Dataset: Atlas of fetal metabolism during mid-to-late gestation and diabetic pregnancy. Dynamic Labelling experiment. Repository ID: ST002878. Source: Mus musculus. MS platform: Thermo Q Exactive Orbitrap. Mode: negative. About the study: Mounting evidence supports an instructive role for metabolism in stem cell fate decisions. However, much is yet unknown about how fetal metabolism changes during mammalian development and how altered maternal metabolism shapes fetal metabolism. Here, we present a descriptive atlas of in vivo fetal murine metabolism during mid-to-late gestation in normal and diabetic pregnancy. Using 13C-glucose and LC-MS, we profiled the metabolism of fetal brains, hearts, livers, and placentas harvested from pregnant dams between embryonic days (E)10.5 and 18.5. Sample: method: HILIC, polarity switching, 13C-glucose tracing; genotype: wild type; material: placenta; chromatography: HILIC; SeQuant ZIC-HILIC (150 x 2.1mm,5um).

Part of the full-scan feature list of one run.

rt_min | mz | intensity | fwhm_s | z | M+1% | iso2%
6.62 | 145.0497 | 7.0e4 | 26 | - | - | -
6.62 | 144.0650 | 6.6e4 | 29 | - | - | -
6.62 | 423.7642 | 5.7e4 | 29 | - | - | -
6.62 | 287.8509 | 5.6e4 | 29 | - | - | -
6.62 | 161.9512 | 5.5e4 | 32 | - | - | -
6.62 | 574.6829 | 5.4e4 | 26 | - | - | -
6.62 | 353.0577 | 5.2e4 | 16 | - | - | -
6.62 | 174.9225 | 4.9e4 | 29 | - | - | -
6.62 | 122.9660 | 4.8e4 | 29 | - | - | -
6.62 | 536.7272 | 4.5e4 | 26 | - | - | -
6.62 | 570.6472 | 4.3e4 | 13 | - | - | -
6.62 | 163.0602 | 4.0e4 | 29 | - | - | -
6.62 | 240.8620 | 3.9e4 | 22 | - | - | -
6.62 | 231.0199 | 3.8e4 | 47 | - | - | -
6.62 | 123.0548 | 3.8e4 | 29 | - | - | -
6.62 | 150.0655 | 3.1e4 | 22 | - | - | -
6.67 | 240.8561 | 2.1e5 | 44 | - | - | -
6.67 | 74.9663 | 1.4e5 | 53 | - | - | -
6.67 | 98.9470 | 1.1e5 | 29 | - | - | -
6.67 | 359.7907 | 1.1e5 | 29 | - | - | -
6.67 | 320.8420 | 1.0e5 | 35 | - | - | -
6.67 | 568.0337 | 8.9e4 | 19 | - | - | -
6.67 | 256.8686 | 7.0e4 | 32 | - | - | -
6.67 | 568.6488 | 6.8e4 | 26 | - | - | -
6.67 | 161.9558 | 6.7e4 | 60 | - | - | -
6.67 | 401.7819 | 6.7e4 | 26 | - | - | -
6.67 | 107.0348 | 6.5e4 | 28 | - | - | -
6.67 | 270.8474 | 6.1e4 | 32 | - | - | -
6.67 | 274.1762 | 5.8e4 | 16 | - | - | -
6.67 | 650.5944 | 5.4e4 | 26 | - | - | -
6.67 | 95.0235 | 4.4e4 | 26 | - | - | -
6.67 | 516.6790 | 3.9e4 | 22 | 2 | 91 | -
6.67 | 134.9685 | 3.5e4 | 26 | - | - | -
6.67 | 157.0494 | 3.3e4 | 26 | - | - | -
6.67 | 441.7361 | 3.3e4 | 23 | - | - | -
6.67 | 281.2472 | 3.3e4 | 26 | - | - | -
6.73 | 218.0656 | 2.0e5 | 13 | - | - | -
6.73 | 367.0410 | 2.0e5 | 13 | - | - | -
6.73 | 360.9208 | 1.8e5 | 16 | - | - | -
6.73 | 245.0168 | 1.8e5 | 19 | - | - | -
